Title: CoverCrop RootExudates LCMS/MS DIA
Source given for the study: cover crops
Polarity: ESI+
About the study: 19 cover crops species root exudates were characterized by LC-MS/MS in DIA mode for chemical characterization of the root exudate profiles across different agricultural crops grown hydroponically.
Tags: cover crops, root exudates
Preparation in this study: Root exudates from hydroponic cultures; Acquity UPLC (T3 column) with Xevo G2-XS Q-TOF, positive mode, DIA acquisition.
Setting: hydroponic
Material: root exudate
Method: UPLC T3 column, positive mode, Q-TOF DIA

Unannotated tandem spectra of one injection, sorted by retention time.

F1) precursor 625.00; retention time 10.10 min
m/e	INTENSITY
133.087	19
365.146	45
371.163	100
372.167	19
429.319	86
430.323	19
473.345	32
503.355	10
517.372	67
518.374	16
527.263	71
528.265	20
547.382	39
551.283	11
561.398	39
591.408	67
592.412	19
605.424	15

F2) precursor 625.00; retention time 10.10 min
m/e	INTENSITY
133.087	20
365.146	42
371.163	100
372.166	18
429.319	92
430.323	20
473.344	34
517.371	61
518.375	15
527.262	85
528.265	23
547.381	25
551.283	13
561.397	51
562.400	13
591.408	64
592.411	18
605.423	19

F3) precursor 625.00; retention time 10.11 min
m/e	INTENSITY
133.087	19
365.146	41
371.163	100
372.166	17
429.319	86
430.322	17
473.345	38
517.370	50
518.374	13
527.262	89
528.264	24
547.381	14
551.283	13
561.397	59
562.400	15
591.408	50
592.410	14
605.423	27

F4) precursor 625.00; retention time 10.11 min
m/e	INTENSITY
133.087	20
365.146	40
371.163	100
372.166	17
429.319	73
430.322	15
463.303	12
473.345	51
474.349	12
507.329	12
517.371	44
527.262	95
528.266	28
551.283	13
561.398	67
562.400	18
591.408	37
605.424	35

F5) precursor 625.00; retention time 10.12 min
m/e	INTENSITY
133.087	20
365.146	41
371.163	100
372.166	17
419.277	15
429.319	57
463.302	13
473.345	65
474.348	14
517.371	36
527.262	100
528.265	27
551.283	14
561.397	70
562.400	18
591.408	25
605.423	46
606.427	13

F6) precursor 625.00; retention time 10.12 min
m/e	INTENSITY
133.086	22
365.146	41
371.163	100
372.167	18
419.277	18
429.319	43
463.303	16
473.345	80
474.348	18
507.329	13
517.371	33
527.262	97
528.266	26
561.397	67
562.400	17
591.407	15
605.424	59
606.427	16

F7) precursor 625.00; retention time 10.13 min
m/e	INTENSITY
133.087	24
365.146	38
371.163	100
372.166	17
419.277	22
429.319	33
463.302	14
473.345	92
474.348	20
507.329	14
517.371	36
527.262	93
528.265	27
561.397	58
562.399	15
595.380	12
605.423	66
606.427	20

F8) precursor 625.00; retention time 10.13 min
m/e	INTENSITY
133.087	25
365.146	40
371.163	99
372.166	17
375.250	17
419.277	24
429.319	26
463.303	18
473.345	100
474.348	23
507.329	18
517.371	46
527.262	99
528.266	27
561.398	51
595.382	14
605.423	74
606.427	22

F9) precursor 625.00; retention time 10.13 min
m/e	INTENSITY
133.087	26
365.146	38
371.163	100
372.166	16
375.251	23
419.277	26
429.320	24
463.303	20
473.345	97
474.348	21
507.330	21
517.371	57
527.262	94
528.266	26
561.398	44
595.381	15
605.423	71
606.427	22

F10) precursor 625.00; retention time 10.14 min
m/e	INTENSITY
133.087	27
365.147	37
371.163	100
372.166	17
375.251	28
419.277	29
429.319	22
463.303	29
473.345	87
474.348	21
507.329	25
517.371	74
518.374	19
527.262	97
528.266	26
561.397	41
605.424	68
606.427	19

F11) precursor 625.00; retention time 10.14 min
m/e	INTENSITY
133.086	29
365.146	36
371.163	98
375.251	34
419.277	30
429.319	18
463.302	36
473.345	72
474.349	16
507.329	30
517.371	89
518.375	24
527.262	100
528.265	28
551.355	19
561.397	45
595.381	18
605.424	57

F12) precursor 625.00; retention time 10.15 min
m/e	INTENSITY
133.087	30
365.146	34
371.163	95
372.167	15
375.251	38
419.277	31
429.319	16
463.303	45
473.346	54
507.329	32
517.372	100
518.375	25
527.262	98
528.266	27
551.356	25
561.398	51
595.382	19
605.424	47

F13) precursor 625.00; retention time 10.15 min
m/e	INTENSITY
133.087	32
365.146	31
371.163	84
372.168	14
375.251	40
419.277	35
463.302	53
473.345	40
507.329	34
517.371	100
518.375	27
527.262	95
528.266	23
551.356	26
561.397	63
562.401	17
595.381	21
605.424	40

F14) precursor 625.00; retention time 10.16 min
m/e	INTENSITY
133.087	31
365.146	31
371.163	87
372.167	15
375.250	47
419.276	47
463.303	63
473.346	33
507.329	41
517.372	97
518.375	24
527.262	100
528.266	26
551.355	32
561.397	83
562.401	23
595.381	24
605.424	45

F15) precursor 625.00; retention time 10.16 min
m/e	INTENSITY
133.087	35
365.146	28
371.163	84
375.251	51
419.277	66
463.302	71
464.306	17
473.345	31
507.329	52
517.371	83
518.375	19
527.262	96
528.266	27
551.354	39
561.398	100
562.401	28
595.381	31
605.424	54

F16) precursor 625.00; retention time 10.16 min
m/e	INTENSITY
133.086	30
365.146	24
371.163	70
375.251	46
419.277	84
420.280	18
463.302	68
473.345	22
507.328	58
517.370	57
527.262	81
528.265	20
551.354	36
561.397	100
562.400	26
595.380	33
605.423	59
606.427	17

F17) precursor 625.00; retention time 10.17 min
m/e	INTENSITY
133.087	29
365.146	21
371.163	59
375.251	41
419.277	100
420.280	23
463.302	67
473.344	18
507.328	66
517.371	42
527.262	66
551.354	36
561.397	92
562.400	25
595.381	35
605.424	69
606.427	20
615.314	17

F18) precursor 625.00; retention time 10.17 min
m/e	INTENSITY
133.086	21
365.147	15
371.163	43
375.251	28
419.277	100
420.281	23
463.303	54
507.328	61
508.333	15
517.371	26
527.262	47
551.354	35
561.398	64
562.400	17
595.381	30
605.424	60
606.428	18
615.315	15

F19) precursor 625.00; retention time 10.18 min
m/e	INTENSITY
133.086	20
371.163	33
375.251	19
419.277	100
420.281	23
463.302	49
467.206	13
507.328	59
508.333	14
517.371	17
527.262	39
551.355	38
561.398	44
562.401	12
595.381	28
605.424	55
606.427	17
615.315	16

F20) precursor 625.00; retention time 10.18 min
m/e	INTENSITY
133.086	17
371.163	27
375.251	13
419.277	100
420.280	22
463.302	45
464.306	11
467.206	17
507.328	54
508.332	14
517.370	12
527.262	40
551.354	38
561.397	29
595.381	26
605.423	47
606.427	14
615.314	14

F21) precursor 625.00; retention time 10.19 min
m/e	INTENSITY
133.086	16
371.163	24
419.277	100
420.281	23
463.302	52
464.306	11
467.205	20
507.328	53
508.332	13
527.262	44
528.265	11
551.354	42
552.358	12
561.398	21
595.381	29
605.424	42
606.427	12
615.314	14

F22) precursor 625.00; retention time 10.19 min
m/e	INTENSITY
133.086	16
371.163	22
419.277	100
420.280	23
463.303	61
464.307	15
467.206	24
507.328	53
508.332	14
527.262	44
528.265	12
551.355	46
552.358	13
561.397	14
595.380	34
596.384	10
605.424	31
615.315	13

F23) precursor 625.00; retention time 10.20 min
m/e	INTENSITY
133.087	16
371.163	23
419.277	100
420.281	24
463.303	78
464.307	20
467.205	27
507.328	51
508.332	12
527.262	44
528.266	12
551.355	49
552.357	13
561.398	11
595.381	39
596.385	12
605.424	23
615.315	11

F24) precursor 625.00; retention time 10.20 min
m/e	INTENSITY
133.086	16
365.146	11
371.163	28
419.277	98
420.280	23
463.303	100
464.307	25
467.205	29
507.328	51
508.332	13
527.262	40
528.266	12
551.355	49
552.358	14
561.397	9
595.381	46
596.385	14
605.424	16

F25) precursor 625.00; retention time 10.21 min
m/e	INTENSITY
133.086	13
291.232	6
365.145	11
371.163	27
419.277	75
420.280	17
463.302	100
464.306	25
467.205	24
507.328	45
508.331	12
527.261	26
528.265	7
551.354	41
552.357	11
595.381	40
596.384	12
605.423	10

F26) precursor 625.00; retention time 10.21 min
m/e	INTENSITY
133.087	12
177.113	6
291.233	6
365.147	12
371.164	27
419.277	58
420.281	13
463.303	100
464.307	26
467.206	20
507.329	46
508.333	12
527.262	17
551.355	36
552.359	10
595.381	38
596.386	11
605.424	7

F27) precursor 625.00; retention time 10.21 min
m/e	INTENSITY
133.086	12
177.113	5
291.232	6
365.146	13
371.163	27
419.277	45
420.281	10
463.303	100
464.306	26
467.205	17
507.328	53
508.332	14
527.262	11
551.354	35
552.358	9
595.381	34
596.385	11
605.424	5

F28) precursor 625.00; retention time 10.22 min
m/e	INTENSITY
133.087	11
177.113	5
291.233	6
365.147	13
371.163	28
372.167	5
419.277	31
420.281	7
463.303	100
464.307	25
467.206	15
507.329	63
508.333	17
527.263	8
551.355	33
552.359	9
595.382	33
596.385	10

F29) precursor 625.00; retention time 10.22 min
m/e	INTENSITY
133.086	10
177.112	5
291.232	7
365.147	13
371.163	28
372.167	5
419.277	22
420.281	5
463.303	100
464.306	25
467.205	12
507.329	77
508.332	20
527.262	6
551.354	35
552.358	10
595.381	33
596.385	10

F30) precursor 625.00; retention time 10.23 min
m/e	INTENSITY
89.060	5
133.086	11
177.113	5
291.233	7
365.146	13
371.163	27
372.167	5
419.277	15
463.303	100
464.307	25
467.205	11
507.329	92
508.333	24
527.262	5
551.355	44
552.358	13
595.381	32
596.385	11

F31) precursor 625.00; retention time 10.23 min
m/e	INTENSITY
89.060	5
133.087	11
177.113	5
291.233	8
365.147	12
371.163	25
419.276	10
463.303	92
464.307	23
467.206	10
507.330	100
508.333	26
509.337	4
527.263	5
551.355	54
552.359	16
595.381	34
596.385	11

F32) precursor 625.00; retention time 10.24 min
m/e	INTENSITY
89.060	5
133.087	11
177.113	5
291.233	8
365.146	11
371.163	21
372.167	4
419.275	7
463.303	78
464.307	20
467.206	8
507.329	100
508.333	27
509.336	4
551.355	62
552.359	18
595.381	36
596.385	12

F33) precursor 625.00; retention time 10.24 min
m/e	INTENSITY
89.060	5
133.087	11
177.113	5
291.233	8
365.146	9
371.163	20
419.276	5
463.303	66
464.307	16
467.206	7
507.329	100
508.333	27
509.336	4
551.355	71
552.359	21
553.361	4
595.382	43
596.385	13

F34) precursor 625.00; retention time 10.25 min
m/e	INTENSITY
89.060	5
133.086	11
177.113	5
291.233	9
365.146	8
371.163	17
419.275	4
463.303	52
464.307	13
467.206	5
507.329	100
508.333	27
509.336	4
551.356	81
552.359	23
553.362	4
595.382	52
596.386	17

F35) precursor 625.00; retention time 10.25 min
m/e	INTENSITY
89.060	5
133.086	12
177.113	6
291.233	10
365.146	8
371.163	16
463.302	41
464.306	10
467.206	5
507.329	100
508.333	27
509.336	4
551.355	89
552.359	26
553.361	5
595.382	65
596.385	20
611.357	5

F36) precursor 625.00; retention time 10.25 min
m/e	INTENSITY
89.060	6
133.086	14
177.112	7
291.233	11
365.146	7
371.163	16
463.302	31
464.306	7
507.329	100
508.333	26
529.374	5
551.356	96
552.359	29
553.361	5
595.382	79
596.386	25
597.389	5
611.356	6

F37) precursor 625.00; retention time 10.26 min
m/e	INTENSITY
89.060	7
133.086	15
177.113	7
291.233	12
365.146	7
371.163	14
463.301	22
464.305	5
507.329	90
508.333	24
551.355	100
552.359	30
553.361	5
573.399	5
595.382	89
596.385	29
597.388	6
611.356	7

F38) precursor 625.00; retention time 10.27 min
m/e	INTENSITY
89.060	7
133.086	17
177.113	8
291.232	14
365.146	6
371.163	13
463.298	13
507.328	64
508.332	17
551.355	97
552.358	29
553.361	5
573.399	6
595.381	100
596.385	33
597.388	7
611.356	7
617.425	5

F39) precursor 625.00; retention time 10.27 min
m/e	INTENSITY
89.060	7
133.086	18
177.112	9
247.206	6
291.232	15
365.146	5
371.163	11
463.296	11
507.328	49
508.332	12
551.355	88
552.358	26
573.399	7
595.381	100
596.385	33
597.388	7
611.356	8
617.426	6

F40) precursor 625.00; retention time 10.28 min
m/e	INTENSITY
89.060	8
133.086	19
177.112	10
247.205	6
291.232	16
371.163	11
463.293	10
507.326	36
508.331	9
551.354	78
552.358	22
573.399	6
590.426	5
595.381	100
596.384	32
597.387	7
611.355	8
617.425	7

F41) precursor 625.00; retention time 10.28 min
m/e	INTENSITY
89.060	8
133.086	22
177.113	11
247.206	6
291.232	17
371.163	11
463.290	10
485.290	6
507.325	29
508.330	7
551.354	69
552.357	20
573.398	6
595.381	100
596.384	32
597.387	7
611.355	8
617.424	7

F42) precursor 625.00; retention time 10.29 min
m/e	INTENSITY
89.060	10
133.086	24
177.112	12
247.206	7
291.232	19
371.163	10
463.287	11
485.290	7
507.322	27
529.317	7
551.354	59
552.357	17
573.399	6
595.381	100
596.385	32
597.388	6
611.356	7
617.424	8

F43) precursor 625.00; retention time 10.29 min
m/e	INTENSITY
89.060	11
133.086	28
177.112	15
247.206	7
291.232	21
335.258	6
371.163	11
441.265	7
463.284	13
485.289	10
507.320	28
529.316	9
551.352	54
552.356	15
595.380	100
596.384	32
611.356	8
617.424	9

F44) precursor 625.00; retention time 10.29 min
m/e	INTENSITY
89.060	14
133.086	35
177.112	18
247.206	9
291.232	25
371.163	13
441.264	10
463.283	18
485.290	16
507.316	33
529.316	15
529.818	8
551.350	53
552.355	14
573.343	9
595.380	100
596.384	31
617.424	10

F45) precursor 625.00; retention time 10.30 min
m/e	INTENSITY
89.060	17
133.086	43
177.112	22
291.232	30
371.163	16
441.264	15
463.280	25
485.290	25
485.792	12
507.313	42
507.805	13
529.316	23
529.817	13
551.347	58
552.352	14
573.342	15
595.379	100
596.383	31

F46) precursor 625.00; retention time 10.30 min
m/e	INTENSITY
89.060	21
133.086	51
177.112	27
291.232	35
371.162	18
441.264	20
463.279	34
485.290	38
485.792	19
507.310	57
507.805	20
529.316	37
529.817	20
551.343	69
551.830	18
573.342	25
595.377	100
596.382	29

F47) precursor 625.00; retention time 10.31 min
m/e	INTENSITY
89.060	26
133.086	59
177.112	31
291.232	39
441.264	25
463.279	43
485.290	50
485.792	25
507.309	71
507.805	29
529.316	52
529.818	28
551.341	82
551.831	26
573.342	37
573.844	21
595.375	100
596.380	28

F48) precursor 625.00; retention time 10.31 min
m/e	INTENSITY
89.060	27
133.086	62
177.112	33
291.232	40
441.264	28
463.279	50
485.290	59
485.792	31
507.308	85
507.805	34
529.316	68
529.818	36
551.339	92
551.830	32
573.343	47
573.844	28
595.372	100
617.370	28

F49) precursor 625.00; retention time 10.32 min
m/e	INTENSITY
89.060	27
133.086	58
177.112	30
291.232	36
441.264	28
463.278	54
485.290	66
485.792	32
507.306	89
507.805	40
529.316	75
529.818	42
551.337	100
551.831	39
573.342	58
573.844	33
595.370	99
617.369	33

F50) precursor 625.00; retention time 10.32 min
m/e	INTENSITY
133.086	50
177.112	26
291.232	31
441.263	26
463.279	52
485.290	65
485.792	31
507.306	91
507.805	41
529.316	78
529.817	43
551.335	100
551.831	43
573.342	61
573.844	36
595.367	95
595.857	29
617.368	35

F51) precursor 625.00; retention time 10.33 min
m/e	INTENSITY
133.086	44
177.113	25
291.232	28
463.281	52
485.290	64
485.792	31
507.306	90
507.805	42
529.316	82
529.818	44
551.335	100
551.831	42
573.342	66
573.844	37
595.367	92
595.857	33
617.369	40
617.870	25

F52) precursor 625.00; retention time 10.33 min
m/e	INTENSITY
133.086	43
291.232	25
340.394	24
463.281	52
485.290	62
485.792	32
507.306	88
507.805	39
529.316	81
529.818	45
551.334	100
551.831	45
573.342	68
573.844	41
595.365	91
595.857	33
617.368	41
617.870	26

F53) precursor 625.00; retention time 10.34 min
m/e	INTENSITY
133.086	39
291.232	24
340.394	23
463.283	53
485.290	58
485.792	29
507.307	90
507.805	37
529.316	80
529.818	44
551.334	100
551.831	44
573.342	68
573.844	42
595.365	93
595.857	34
617.369	43
617.870	27

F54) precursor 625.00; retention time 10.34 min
m/e	INTENSITY
133.086	39
371.163	24
463.286	53
485.290	54
485.792	26
507.308	88
507.805	36
529.316	79
529.817	41
551.335	100
551.830	42
573.342	68
573.844	41
595.365	95
595.857	33
596.370	23
617.369	43
617.870	26

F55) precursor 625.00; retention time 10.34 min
m/e	INTENSITY
133.086	37
371.163	27
463.287	56
485.290	50
485.792	25
507.311	95
507.804	33
529.316	72
529.817	38
551.336	100
551.831	40
573.342	66
573.843	37
595.365	89
595.857	32
596.370	22
617.368	43
617.870	27

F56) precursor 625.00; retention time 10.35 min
m/e	INTENSITY
133.086	35
340.394	23
371.163	30
463.289	60
485.290	47
485.792	24
507.314	98
507.806	30
529.316	67
529.817	34
551.337	100
551.831	37
573.342	58
573.843	33
595.366	83
595.857	30
617.368	38
617.870	25

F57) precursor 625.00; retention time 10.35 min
m/e	INTENSITY
133.086	31
371.163	29
438.287	25
463.290	53
485.290	39
507.316	100
507.805	26
529.316	55
529.817	29
551.340	96
551.831	31
552.347	21
573.343	51
573.843	27
595.368	80
595.857	25
617.367	30
617.871	20

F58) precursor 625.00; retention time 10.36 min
m/e	INTENSITY
133.086	29
371.163	30
438.287	30
463.291	51
479.263	21
485.290	35
507.319	99
507.805	21
508.325	21
529.316	47
529.817	24
551.343	100
551.830	25
552.349	24
573.342	42
573.844	23
595.370	79
617.367	26

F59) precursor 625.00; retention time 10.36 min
m/e	INTENSITY
133.086	28
371.163	30
385.293	25
438.287	34
463.291	47
479.263	25
485.290	29
507.320	97
508.328	21
529.316	40
529.817	21
551.346	100
551.831	20
552.353	24
573.342	34
595.373	79
596.379	22
617.369	22

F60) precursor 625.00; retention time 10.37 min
m/e	INTENSITY
133.086	27
371.163	29
385.292	28
399.277	20
438.286	36
438.787	17
463.291	39
479.263	26
485.290	23
507.321	89
508.329	20
529.316	33
551.349	100
551.831	17
552.354	24
573.343	26
595.376	86
596.381	24

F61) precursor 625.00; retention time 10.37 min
m/e	INTENSITY
133.086	26
291.231	15
371.163	28
385.292	34
438.287	39
438.788	18
463.291	31
479.263	24
485.291	18
507.322	78
508.327	17
529.316	27
529.818	14
551.350	100
552.356	24
573.342	20
595.378	92
596.382	26

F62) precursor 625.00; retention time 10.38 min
m/e	INTENSITY
133.086	24
291.232	16
371.163	28
385.293	42
399.275	14
438.287	43
438.788	20
463.292	27
479.263	23
485.289	17
507.323	69
508.330	15
529.316	20
551.351	100
552.357	25
573.342	16
595.379	100
596.383	28

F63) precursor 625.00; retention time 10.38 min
m/e	INTENSITY
133.086	24
291.230	14
371.163	25
385.292	41
399.308	14
429.318	21
438.287	46
438.788	20
463.298	16
479.263	16
485.288	14
507.323	58
529.316	16
551.352	87
552.356	22
573.342	14
595.379	100
596.384	30

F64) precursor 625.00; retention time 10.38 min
m/e	INTENSITY
133.086	27
201.047	14
291.231	15
355.282	14
371.163	25
385.293	40
399.308	14
429.319	33
438.287	46
438.789	22
455.241	17
463.294	23
507.323	53
529.317	16
551.352	79
552.356	20
595.380	100
596.384	30

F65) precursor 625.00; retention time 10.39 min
m/e	INTENSITY
133.086	29
291.232	18
355.282	16
371.163	23
385.292	43
399.307	17
429.318	51
438.286	51
438.788	24
443.302	25
455.240	25
463.282	16
507.321	48
529.316	15
551.351	75
552.356	19
595.380	100
596.384	30

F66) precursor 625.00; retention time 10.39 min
m/e	INTENSITY
133.087	36
291.231	18
355.282	19
371.163	25
385.292	47
399.308	20
429.318	71
438.287	60
438.789	25
443.303	40
455.241	38
463.293	31
507.321	49
529.316	18
551.351	73
552.356	18
595.379	100
596.383	31

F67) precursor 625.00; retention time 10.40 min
m/e	INTENSITY
133.086	36
355.282	22
371.162	23
385.293	57
399.309	23
429.319	97
430.321	21
438.288	66
438.789	29
443.305	54
455.241	39
463.291	38
485.290	22
507.319	53
529.316	23
551.349	76
595.379	100
596.383	28

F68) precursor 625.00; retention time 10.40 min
m/e	INTENSITY
133.087	36
371.164	22
385.292	55
399.308	22
429.319	100
430.321	21
438.287	62
438.788	27
443.305	49
455.241	35
463.290	37
473.345	23
485.290	23
507.317	52
529.316	24
551.348	64
595.378	84
596.383	25

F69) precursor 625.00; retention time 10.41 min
m/e	INTENSITY
133.086	33
355.282	19
371.162	19
385.292	53
399.308	23
429.318	100
430.322	22
438.286	56
438.788	24
443.306	45
455.241	29
463.284	31
473.344	34
485.289	24
507.316	52
529.315	26
551.346	56
595.377	71

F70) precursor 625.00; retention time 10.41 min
m/e	INTENSITY
133.086	34
385.179	19
385.293	55
399.309	24
429.319	100
430.323	22
438.287	51
438.789	22
443.312	22
455.241	22
463.282	26
473.344	48
485.291	26
507.316	56
529.315	29
551.346	59
573.342	20
595.376	63

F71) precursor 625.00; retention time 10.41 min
m/e	INTENSITY
133.087	31
385.178	21
385.292	53
399.308	26
429.318	100
430.322	21
438.287	54
438.787	23
443.332	31
463.281	23
473.344	62
485.291	25
487.334	28
507.316	56
529.315	26
551.344	60
573.344	21
595.375	60

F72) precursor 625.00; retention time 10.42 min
m/e	INTENSITY
133.086	32
385.178	23
385.292	51
399.307	29
429.318	100
430.321	20
438.286	53
438.788	23
443.332	37
473.344	71
485.289	21
487.331	35
507.317	51
517.371	19
529.314	27
551.344	59
573.341	20
595.375	58

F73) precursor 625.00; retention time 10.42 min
m/e	INTENSITY
133.086	28
309.203	22
385.178	23
385.293	45
399.308	31
429.319	100
430.321	20
438.287	43
438.789	22
443.332	36
473.345	74
487.329	33
507.318	46
517.371	26
529.316	21
531.385	19
551.346	52
595.375	49

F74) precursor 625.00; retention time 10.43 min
m/e	INTENSITY
133.086	27
309.203	29
385.178	23
385.292	38
399.308	35
429.318	100
430.322	20
438.287	43
438.789	20
443.333	37
473.344	74
487.331	38
487.360	19
507.319	33
517.371	34
551.347	46
561.398	19
595.376	48
